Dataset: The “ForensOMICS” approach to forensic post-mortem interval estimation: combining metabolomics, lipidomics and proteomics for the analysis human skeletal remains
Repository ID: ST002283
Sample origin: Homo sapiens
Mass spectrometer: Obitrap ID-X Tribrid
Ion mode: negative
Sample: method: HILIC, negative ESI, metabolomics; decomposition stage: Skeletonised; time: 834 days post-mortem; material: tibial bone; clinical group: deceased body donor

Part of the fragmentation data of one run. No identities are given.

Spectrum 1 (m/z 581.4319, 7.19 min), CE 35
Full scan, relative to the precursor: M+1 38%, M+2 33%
                 mz  Relative intensity
            172.099                  94
            174.955                 999
            242.942                 726
            283.342                 113
            310.929                 276
            315.060                 225
            378.917                 195
            405.111                 231
            533.562                 111
            537.208                 354

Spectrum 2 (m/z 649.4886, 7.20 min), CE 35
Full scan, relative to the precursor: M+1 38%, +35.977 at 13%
                 mz  Relative intensity
            102.956                 999
            386.310                 278
            410.936                 244
            417.399                 229
            603.489                 638

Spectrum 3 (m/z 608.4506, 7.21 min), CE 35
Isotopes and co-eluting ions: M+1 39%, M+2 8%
                 mz  Relative intensity
            126.966                 462
            192.207                 502
            204.866                 507
            280.234                 494
            381.279                 514
            452.702                 561
            477.433                 539
            562.488                 999
            582.819                 549

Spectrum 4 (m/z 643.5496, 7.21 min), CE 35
                 mz  Relative intensity
             96.959                 999
             96.969                 218
            363.742                 103
            427.103                 106
            463.835                 101
            464.274                 123
            465.272                 296
            506.323                 141
            507.320                 390
            597.368                 576

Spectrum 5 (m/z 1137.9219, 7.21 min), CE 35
                 mz  Relative intensity
            185.222                 208
            205.846                 206
            275.788                 213
            304.669                 243
            357.076                 239
            360.730                 249
            545.453                 311
            591.460                 999
            619.895                 245
           1065.870                 338

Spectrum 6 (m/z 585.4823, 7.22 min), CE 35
                 mz  Relative intensity
             91.068                 408
            138.025                 358
            139.006                 999
            174.051                 360
            283.996                 356
            433.074                 362
            460.071                 384
            462.763                 467
            506.805                 359

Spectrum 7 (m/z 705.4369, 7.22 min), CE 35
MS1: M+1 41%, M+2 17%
                 mz  Relative intensity
            100.934                 875
            115.921                 360
            152.024                  62
            158.976                 999
            197.205                  63
            262.748                  66
            347.974                  71
            536.603                  64
            537.367                  68
            551.162                  64

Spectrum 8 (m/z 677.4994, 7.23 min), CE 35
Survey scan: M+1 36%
                 mz  Relative intensity
            109.137                  34
            128.993                  31
            213.820                  34
            238.999                  39
            346.157                  39
            484.088                  32
            543.061                  40
            559.601                  36
            633.113                  36
            677.501                 999

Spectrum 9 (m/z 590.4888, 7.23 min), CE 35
                 mz  Relative intensity
             89.891                 742
            161.150                 881
            370.421                 863
            435.104                 872
            438.441                 767
            523.727                 805
            590.490                 999

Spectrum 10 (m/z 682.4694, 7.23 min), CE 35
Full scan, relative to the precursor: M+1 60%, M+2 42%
                 mz  Relative intensity
            100.933                 999
            115.920                 364
            130.850                 100
            158.974                 718
            208.779                  99
            212.961                  90
            274.836                  99
            427.287                 106
            583.248                  99
            613.711                  98

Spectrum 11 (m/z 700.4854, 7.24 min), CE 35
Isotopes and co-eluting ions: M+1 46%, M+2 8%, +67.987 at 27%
                 mz  Relative intensity
            112.986                 999
            121.100                  65
            123.069                  73
            126.027                  61
            297.808                  69
            480.299                 101
            522.346                 290
            622.188                  77
            641.942                  78
            654.442                 156

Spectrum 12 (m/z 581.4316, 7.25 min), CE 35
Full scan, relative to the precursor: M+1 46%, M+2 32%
                 mz  Relative intensity
             98.932                  13
            125.150                  12
            195.190                  12
            243.179                  14
            281.246                  21
            309.853                  14
            403.268                  19
            412.682                  13
            535.470                  13
            581.431                 999

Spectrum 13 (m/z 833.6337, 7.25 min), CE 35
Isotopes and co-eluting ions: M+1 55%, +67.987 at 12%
                 mz  Relative intensity
            116.071                  45
            168.113                  50
            392.388                  41
            411.259                  49
            544.482                 244
            548.477                  54
            562.492                 245
            592.502                 145
            787.448                  43
            787.628                 999

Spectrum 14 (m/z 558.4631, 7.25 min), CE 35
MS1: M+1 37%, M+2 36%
                 mz  Relative intensity
            108.686                 229
            147.292                 256
            147.301                 371
            147.311                 999
            147.322                 466
            147.330                 377
            147.348                 223
            173.401                 800
            173.410                 810
            236.209                 241

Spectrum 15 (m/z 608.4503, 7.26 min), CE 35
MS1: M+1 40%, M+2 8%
                 mz  Relative intensity
            100.933                 647
            129.161                 509
            281.246                 598
            316.182                 495
            318.996                 484
            337.163                 999
            338.167                 617
            394.851                 551
            416.392                 505
            446.445                 495

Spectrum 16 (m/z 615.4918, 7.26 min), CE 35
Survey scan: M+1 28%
                 mz  Relative intensity
             80.096                 574
             90.046                 740
             96.959                 784
             97.968                 626
            123.129                 669
            184.126                 738
            429.096                 599
            436.403                 777
            562.325                 737
            569.533                 999

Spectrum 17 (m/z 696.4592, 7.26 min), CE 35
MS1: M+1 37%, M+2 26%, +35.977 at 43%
                 mz  Relative intensity
            159.014                 336
            168.058                 402
            271.139                 445
            409.505                 364
            418.284                 413
            458.829                 413
            696.461                 999

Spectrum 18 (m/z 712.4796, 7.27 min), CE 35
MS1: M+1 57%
                 mz  Relative intensity
            100.934                 999
            115.920                 605
            123.078                 405
            158.975                 919
            235.056                 400
            304.912                 570
            595.802                 418

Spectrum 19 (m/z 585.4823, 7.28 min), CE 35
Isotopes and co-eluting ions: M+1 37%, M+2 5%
                 mz  Relative intensity
             75.084                 309
             95.883                 317
            135.885                 318
            139.006                 999
            394.232                 422

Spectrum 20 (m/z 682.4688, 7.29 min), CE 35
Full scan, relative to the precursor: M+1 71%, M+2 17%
                 mz  Relative intensity
            100.933                 883
            115.920                 380
            122.956                  76
            158.974                 999
            313.982                  68
            428.829                  71
            513.318                  79

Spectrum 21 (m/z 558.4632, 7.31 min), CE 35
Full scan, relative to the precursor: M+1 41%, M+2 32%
                 mz  Relative intensity
             72.022                 783
            218.954                 843
            356.004                 801
            370.896                 832
            477.583                 941
            558.459                 999

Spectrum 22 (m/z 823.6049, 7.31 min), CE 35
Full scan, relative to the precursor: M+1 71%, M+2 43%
                 mz  Relative intensity
            130.087                  51
            355.761                  66
            392.389                  60
            411.260                  82
            544.482                 265
            548.478                  75
            562.492                 363
            777.533                 175
            787.628                 999
            823.605                 805

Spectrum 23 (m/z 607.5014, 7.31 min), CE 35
                 mz  Relative intensity
            195.138                 102
            219.138                 186
            223.133                 448
            247.132                 291
            263.128                  61
            280.093                 130
            291.122                 266
            293.175                  70
            337.164                 999
            504.343                 203

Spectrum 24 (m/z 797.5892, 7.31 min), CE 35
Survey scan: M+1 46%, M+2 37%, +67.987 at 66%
                 mz  Relative intensity
            112.985                 100
            319.218                  71
            340.404                  72
            481.144                  87
            491.963                  99
            574.516                 145
            635.611                  79
            754.581                 999
            762.618                 197
            791.929                  87

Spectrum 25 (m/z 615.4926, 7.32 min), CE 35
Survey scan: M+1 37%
                 mz  Relative intensity
            110.096                 825
            134.054                 882
            187.948                 873
            205.140                 838
            236.251                 868
            241.131                 911
            249.283                 939
            302.201                 809
            322.210                 855
            370.110                 999

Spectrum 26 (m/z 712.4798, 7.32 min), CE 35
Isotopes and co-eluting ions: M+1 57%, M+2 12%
                 mz  Relative intensity
            100.934                 999
            109.073                 120
            114.867                 126
            115.921                 498
            146.149                 142
            158.976                 886
            265.814                 138
            327.915                 133
            535.264                 139
            549.797                 145

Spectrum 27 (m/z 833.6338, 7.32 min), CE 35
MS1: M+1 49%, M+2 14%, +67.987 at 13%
                 mz  Relative intensity
            130.086                  60
            168.113                  53
            411.259                  41
            530.466                  66
            544.482                 293
            548.475                  81
            562.493                 307
            578.485                  38
            592.503                 161
            787.628                 999

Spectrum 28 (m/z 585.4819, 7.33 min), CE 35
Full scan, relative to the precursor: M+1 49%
                 mz  Relative intensity
            116.084                 385
            139.006                 999
            324.213                 351
            384.955                 376
            461.006                 388
            468.470                 421
            483.756                 392
            516.027                 372
            529.893                 360
            560.581                 454

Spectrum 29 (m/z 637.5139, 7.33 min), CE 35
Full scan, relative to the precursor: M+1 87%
                 mz  Relative intensity
             95.045                 300
            112.985                 999
            123.147                 334
            181.035                 417
            261.064                 377
            342.090                 345
            383.253                 359
            533.428                 317
            552.497                 484

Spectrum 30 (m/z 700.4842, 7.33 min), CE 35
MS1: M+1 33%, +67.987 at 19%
                 mz  Relative intensity
            145.842                 393
            201.064                 355
            255.233                 650
            267.233                 999
            290.714                 439
            317.841                 359
            436.431                 362
            460.482                 393
            516.061                 422
            577.194                 420
